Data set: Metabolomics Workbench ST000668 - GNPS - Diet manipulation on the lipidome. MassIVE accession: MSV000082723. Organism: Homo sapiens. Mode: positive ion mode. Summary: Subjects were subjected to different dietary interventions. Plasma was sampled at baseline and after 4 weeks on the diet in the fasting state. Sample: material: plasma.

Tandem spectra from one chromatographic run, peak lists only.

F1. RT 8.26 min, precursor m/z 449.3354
59.0626 (81), 301.1413 (9), 413.2645 (100), 449.3351 (21)

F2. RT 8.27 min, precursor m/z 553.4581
149.0578 (5), 301.1392 (6), 413.2640 (99), 413.3053 (3), 449.3332 (24), 475.3326 (5), 531.3287 (3), 531.4410 (6), 553.4535 (100)

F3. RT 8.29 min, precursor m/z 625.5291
301.1379 (5), 369.3485 (26), 413.2626 (45), 419.3515 (4), 449.3335 (8), 475.4136 (4), 531.3858 (4), 553.4557 (100), 553.6382 (5), 625.5340 (5)

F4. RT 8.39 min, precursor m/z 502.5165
149.0225 (88), 177.0063 (22), 177.0428 (57), 195.0168 (82), 195.0547 (48), 219.0553 (93), 219.0894 (33), 237.0623 (64), 279.0926 (100), 502.5219 (24)

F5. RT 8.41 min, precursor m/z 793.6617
184.0725 (17), 550.6254 (34), 760.5797 (100), 793.6589 (6)

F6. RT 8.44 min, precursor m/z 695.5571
313.2719 (22), 341.3028 (25), 495.2680 (9), 579.5320 (100), 580.5339 (53), 607.3827 (12), 614.5681 (17), 663.4507 (34), 680.5806 (13), 680.6603 (37)

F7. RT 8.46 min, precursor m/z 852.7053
184.0726 (28), 786.5938 (23), 827.6904 (100)

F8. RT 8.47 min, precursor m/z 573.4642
59.0638 (27), 149.0237 (8), 165.0914 (18), 175.1116 (7), 191.1141 (6), 307.1014 (8), 363.1776 (9), 429.3695 (100), 475.2838 (22), 478.3754 (38)

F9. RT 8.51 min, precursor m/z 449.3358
59.0626 (100), 149.0241 (38), 167.0318 (7), 391.2681 (4), 391.2884 (5), 391.3014 (4), 413.2636 (87), 436.3392 (22), 436.3677 (5), 449.3379 (13)

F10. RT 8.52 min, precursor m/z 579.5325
149.0226 (59), 167.0321 (17), 279.1578 (7), 391.2845 (60), 413.2650 (100), 413.2843 (35), 436.3456 (51), 436.3788 (11), 449.3226 (16), 449.3396 (15)

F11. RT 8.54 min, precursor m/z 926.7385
184.0725 (33), 599.4993 (8), 629.4711 (13), 645.5433 (8), 670.6074 (25), 739.6257 (45), 758.2118 (11), 758.5648 (100), 782.5644 (92), 926.7399 (46)

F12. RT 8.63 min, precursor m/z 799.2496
59.0626 (9), 149.0226 (12), 184.0726 (100), 391.2816 (35), 392.2863 (31), 760.5780 (9), 781.5509 (6), 781.6450 (5), 782.5569 (11), 799.2427 (75)

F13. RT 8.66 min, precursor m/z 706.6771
59.0622 (28), 143.0149 (12), 329.2132 (33), 407.3157 (12), 409.3288 (15), 411.3434 (15), 515.4099 (66), 532.4348 (16), 601.5128 (10), 706.6791 (100)

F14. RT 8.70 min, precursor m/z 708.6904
59.0630 (3), 284.2941 (7), 340.3549 (5), 588.6022 (4), 606.6141 (84), 624.6246 (100), 708.6915 (15)

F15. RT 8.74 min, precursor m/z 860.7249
184.0726 (14), 264.2675 (7), 545.4553 (6), 547.4681 (11), 597.4828 (15), 618.6133 (57), 636.6251 (10), 825.6909 (100), 841.7067 (100), 860.7247 (61)

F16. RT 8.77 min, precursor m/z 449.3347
59.0626 (100), 135.1159 (3), 147.1252 (3), 161.1303 (5), 175.1467 (5), 259.2393 (4), 369.3503 (28), 369.3748 (5), 383.3261 (26)

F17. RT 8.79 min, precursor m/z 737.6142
59.0633 (23), 369.3511 (42), 370.3564 (5), 371.3589 (3), 579.5289 (2), 663.5712 (4), 698.6022 (10), 724.6202 (58), 737.6156 (100)

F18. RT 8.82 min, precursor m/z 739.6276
59.0627 (14), 335.2180 (5), 369.3499 (25), 391.2811 (3), 703.5582 (100), 722.6055 (7), 739.6284 (62)

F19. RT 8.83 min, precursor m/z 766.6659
88.1133 (38), 184.0725 (8), 335.2142 (5), 369.3505 (14), 391.2816 (3), 703.5558 (98), 722.5842 (3), 739.6281 (85), 763.6073 (46), 766.6664 (100)

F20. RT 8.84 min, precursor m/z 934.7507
602.5204 (12), 629.4729 (18), 630.4800 (20), 632.4921 (16), 739.6259 (13), 766.6668 (23), 899.7091 (22), 902.6920 (59), 929.6848 (24), 929.7616 (100)

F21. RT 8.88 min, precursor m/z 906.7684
184.0723 (14), 369.3489 (3), 577.5171 (8), 589.4789 (7), 615.4940 (8), 701.5420 (16), 747.6080 (3), 786.5956 (100), 871.7317 (10), 906.7651 (52)

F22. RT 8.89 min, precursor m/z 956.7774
577.5162 (14), 589.4769 (11), 615.4934 (15), 701.5455 (8), 747.6053 (6), 786.5954 (57), 853.7300 (3), 871.7333 (14), 906.7672 (100), 921.7438 (3)

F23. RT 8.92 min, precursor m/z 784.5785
184.0726 (43), 599.5027 (3), 607.5666 (10), 647.4581 (4), 647.5524 (8), 672.6222 (96), 758.5652 (100), 782.5665 (83), 782.6630 (3), 784.5759 (76)

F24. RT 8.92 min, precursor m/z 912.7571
184.0731 (8), 595.4683 (7), 597.4848 (10), 599.4987 (5), 672.6240 (27), 758.5678 (28), 782.5646 (24), 784.5820 (34), 877.7264 (100), 912.7518 (94)

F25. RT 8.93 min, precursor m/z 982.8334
575.4990 (3), 599.4993 (11), 877.7198 (16), 901.7231 (19), 912.7454 (17), 917.7141 (100), 936.7371 (46), 953.7858 (97), 982.8201 (28)

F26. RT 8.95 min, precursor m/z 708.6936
59.0628 (26), 264.2670 (29), 383.3143 (7), 409.3283 (11), 411.3456 (12), 435.3452 (11), 575.4974 (10), 632.6312 (59), 682.5941 (18), 708.6909 (100)

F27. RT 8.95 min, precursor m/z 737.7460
88.1131 (35), 264.2667 (15), 411.3445 (17), 435.3458 (19), 575.5000 (18), 632.6286 (58), 682.5959 (13), 708.6071 (26), 708.6917 (100), 737.7462 (72)

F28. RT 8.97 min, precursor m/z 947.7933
851.6991 (21), 877.7281 (15), 878.6953 (43), 891.6931 (87), 925.7468 (38), 927.6948 (18), 927.7628 (72), 940.7014 (34), 940.7831 (100), 947.7933 (91)

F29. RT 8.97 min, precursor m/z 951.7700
851.7045 (9), 878.6920 (25), 891.7007 (38), 925.7476 (14), 927.6940 (10), 927.7591 (33), 940.7059 (19), 940.7872 (50), 947.7925 (65), 951.7668 (100)

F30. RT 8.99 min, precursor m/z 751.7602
102.1288 (10), 184.0724 (14), 369.3489 (18), 383.3286 (20), 549.4835 (9), 710.3755 (15), 732.5491 (25), 732.6240 (69), 745.6193 (100), 751.7639 (19)

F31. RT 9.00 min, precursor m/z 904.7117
184.0724 (17), 293.2098 (20), 577.5161 (50), 605.4745 (74), 631.4901 (100), 745.6171 (8), 867.7017 (34), 869.7161 (8), 884.7158 (46), 887.7289 (23)

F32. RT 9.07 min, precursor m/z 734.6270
435.3467 (7), 437.3610 (9), 461.3584 (6), 575.4962 (8), 634.6432 (58), 647.4554 (100), 652.6553 (57), 709.5454 (29), 709.6216 (14), 734.6252 (57)

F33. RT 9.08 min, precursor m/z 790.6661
184.0727 (14), 437.3606 (17), 575.4944 (17), 634.6422 (68), 647.4528 (100), 652.6547 (57), 709.5414 (23), 709.6179 (14), 734.5549 (13), 734.6234 (82)

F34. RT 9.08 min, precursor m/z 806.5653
184.0722 (34), 575.4978 (17), 634.6458 (46), 647.4529 (96), 652.6556 (54), 709.5447 (22), 734.5697 (14), 734.6217 (83), 790.6453 (82), 806.5580 (100)

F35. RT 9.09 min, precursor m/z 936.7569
575.5005 (23), 599.5001 (13), 601.5140 (6), 613.4789 (9), 853.7238 (10), 875.7087 (7), 893.7158 (100), 901.7226 (28), 910.7248 (37), 936.7502 (71)

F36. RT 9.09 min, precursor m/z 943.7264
573.4856 (6), 575.4993 (31), 599.4973 (15), 621.4836 (5), 853.7164 (8), 893.7148 (62), 901.7193 (42), 910.7217 (30), 936.7437 (82), 943.7368 (100)

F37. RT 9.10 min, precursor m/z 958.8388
88.1131 (6), 575.4996 (9), 599.4994 (5), 880.7378 (4), 893.7125 (25), 901.7213 (16), 910.7213 (12), 936.7356 (39), 943.7321 (89), 958.8256 (100)

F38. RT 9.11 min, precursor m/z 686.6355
264.2671 (15), 278.2832 (22), 292.2982 (6), 317.2088 (5), 369.3480 (13), 628.6343 (8), 646.6422 (100), 664.6536 (19), 674.6381 (82), 686.6329 (76)

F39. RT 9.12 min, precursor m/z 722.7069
59.0626 (14), 311.2196 (10), 369.3495 (88), 581.5424 (8), 646.6453 (42), 674.6376 (31), 686.5504 (100), 686.6376 (53), 696.5877 (42), 722.7092 (9)

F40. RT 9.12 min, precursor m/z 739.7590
369.3495 (79), 425.3601 (15), 646.6459 (40), 674.6380 (38), 686.5558 (89), 686.6326 (54), 696.5865 (60), 722.6241 (100), 722.7109 (19), 739.7619 (16)

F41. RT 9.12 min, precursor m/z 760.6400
184.0723 (100), 369.3507 (37), 463.3733 (11), 646.6458 (21), 674.6357 (22), 686.5509 (53), 686.6359 (30), 696.5869 (32), 722.6233 (58), 739.5783 (75)

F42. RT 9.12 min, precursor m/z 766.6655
184.0726 (27), 369.3528 (4), 463.3743 (4), 674.6386 (4), 686.5514 (8), 686.6360 (4), 722.6267 (8), 739.5765 (9), 760.5789 (100), 766.6649 (19)

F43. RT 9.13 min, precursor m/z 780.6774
184.0719 (13), 369.3497 (3), 686.5498 (7), 686.6349 (4), 722.6228 (6), 739.5749 (9), 760.5790 (100), 766.5873 (16), 766.6654 (21), 780.6699 (8)

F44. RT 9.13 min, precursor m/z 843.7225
184.0726 (25), 686.5537 (10), 722.6220 (9), 739.5834 (7), 760.5790 (100), 766.5861 (16), 766.6672 (24), 780.5490 (45), 780.6800 (13), 843.7219 (70)

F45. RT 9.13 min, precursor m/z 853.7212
184.0725 (16), 597.4872 (6), 739.5817 (4), 760.5798 (31), 760.6378 (7), 766.5922 (6), 766.6635 (9), 780.5457 (15), 843.7217 (40), 853.7176 (100)

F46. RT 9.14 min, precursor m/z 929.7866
59.0630 (4), 184.0726 (3), 597.4824 (3), 760.5764 (12), 766.6622 (3), 780.5460 (5), 843.7226 (13), 853.7176 (54), 894.7202 (3), 929.7796 (100)

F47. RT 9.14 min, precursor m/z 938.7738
575.5001 (13), 601.5170 (36), 621.4861 (5), 623.4984 (7), 647.5014 (5), 843.7258 (5), 853.7137 (20), 903.7382 (92), 929.7806 (91), 938.7730 (100)

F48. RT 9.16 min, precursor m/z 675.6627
360.3508 (20), 367.3340 (4), 369.3505 (35), 640.6262 (100), 671.5721 (23), 675.6588 (14)

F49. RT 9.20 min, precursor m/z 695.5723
327.2324 (4), 369.3496 (62), 580.5326 (13), 640.6260 (88), 671.5704 (5), 688.5699 (100), 688.6433 (3), 695.5746 (51)

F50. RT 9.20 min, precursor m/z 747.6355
59.0630 (26), 367.2228 (8), 369.3498 (18), 370.3523 (9), 640.6244 (18), 688.5693 (22), 695.5736 (19), 735.5656 (100), 735.6365 (35), 747.6356 (94)

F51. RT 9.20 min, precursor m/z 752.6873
88.1129 (19), 369.3501 (9), 370.3545 (5), 640.6207 (13), 688.5700 (14), 695.5706 (14), 735.5635 (78), 735.6425 (27), 747.6340 (100), 752.6842 (37)

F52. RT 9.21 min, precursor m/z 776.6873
88.1132 (55), 184.0728 (15), 369.3501 (4), 735.5600 (19), 735.6394 (5), 747.6317 (23), 752.6906 (13), 758.5660 (100), 771.6354 (27), 776.6849 (90)

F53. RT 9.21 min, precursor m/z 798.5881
149.0220 (7), 184.0714 (9), 391.2834 (22), 735.5632 (13), 747.6373 (18), 752.6885 (11), 758.5647 (78), 758.6371 (8), 771.6293 (20), 776.6837 (100)

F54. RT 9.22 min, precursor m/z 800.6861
149.0230 (13), 184.0725 (10), 391.2816 (37), 735.5640 (12), 747.6291 (18), 758.5645 (78), 771.6371 (18), 776.6859 (100), 798.6294 (11), 800.6836 (21)

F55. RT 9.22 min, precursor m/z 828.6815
184.0723 (39), 391.2825 (22), 735.5709 (13), 747.6287 (23), 758.5664 (71), 771.6274 (17), 776.6855 (86), 800.6680 (26), 808.5755 (100), 828.6818 (70)

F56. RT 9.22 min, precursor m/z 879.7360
184.0723 (55), 391.2802 (19), 747.6338 (17), 758.5655 (57), 771.6369 (14), 776.6881 (75), 800.6738 (25), 808.5747 (83), 808.6979 (11), 828.6794 (100)

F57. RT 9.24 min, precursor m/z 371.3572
123.1147 (7), 133.0985 (8), 134.1032 (8), 135.1157 (7), 136.1209 (7), 145.0964 (9), 163.0735 (23), 303.2293 (33), 360.3482 (100), 371.3568 (42)

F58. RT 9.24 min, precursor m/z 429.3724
163.0764 (8), 165.0891 (25), 201.1648 (7), 215.1852 (9), 285.2193 (7), 303.2325 (41), 360.3488 (100), 360.3763 (14), 371.3593 (47), 429.3710 (56)

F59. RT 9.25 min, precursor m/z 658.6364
279.2305 (6), 303.2302 (3), 360.3496 (29), 369.3495 (15), 371.3585 (5), 429.3694 (7), 640.6238 (100), 647.4597 (9), 647.5726 (75)

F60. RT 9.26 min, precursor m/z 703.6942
319.2235 (4), 680.6168 (100), 687.5632 (88), 703.6909 (67)
